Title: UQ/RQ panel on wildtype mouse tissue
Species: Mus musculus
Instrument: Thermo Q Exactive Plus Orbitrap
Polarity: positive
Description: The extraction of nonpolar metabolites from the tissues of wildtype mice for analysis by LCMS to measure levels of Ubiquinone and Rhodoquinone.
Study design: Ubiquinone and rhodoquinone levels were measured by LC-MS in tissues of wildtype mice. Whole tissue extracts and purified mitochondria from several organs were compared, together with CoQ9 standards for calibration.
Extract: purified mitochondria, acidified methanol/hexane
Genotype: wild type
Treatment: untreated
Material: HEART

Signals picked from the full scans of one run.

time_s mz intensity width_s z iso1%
28 796.581 3.6e4 3 1 60
28 978.786 3.5e4 3 - -
28 846.624 3.4e4 4 1 46
28 687.246 3.3e4 1 - -
28 798.608 2.9e4 3 - -
28 767.563 2.9e4 6 - -
28 866.638 2.7e4 2 - -
28 776.579 2.6e4 2 - -
28 724.528 2.5e4 2 - -
28 733.559 1.8e4 4 - -
28 749.520 1.8e4 1 - -
29 801.689 7.1e4 3 - -
29 914.765 5.3e4 3 1 62
29 885.754 5.2e4 4 - -
29 730.572 2.9e4 3 - -
29 856.694 2.9e4 3 - -
29 852.648 2.8e4 2 - -
29 786.901 2.6e4 2 - -
29 731.593 2.5e4 2 - -
29 762.892 1.9e4 2 - -
29 950.756 1.7e4 1 - -
29 746.580 8.5e4 4 - -
29 612.182 7.8e4 4 - -
29 851.265 6.9e4 5 - -
29 990.352 6.7e4 3 1 46
29 811.289 3.8e4 3 - -
29 824.617 3.8e4 3 1 54
29 850.631 3.4e4 3 - -
29 898.735 3.4e4 4 1 50
29 845.691 2.7e4 1 - -
29 770.578 2.7e4 2 - -
29 690.300 2.5e4 2 - -
29 810.281 2.5e4 3 - -
29 631.560 2.3e4 27 - -
29 820.600 1.9e4 2 - -
29 828.664 1.7e4 2 - -
29 718.305 7.4e4 3 - -
29 652.411 6.7e4 2 1 30
29 648.377 5.7e4 2 - -
29 692.410 5.3e4 2 1 37
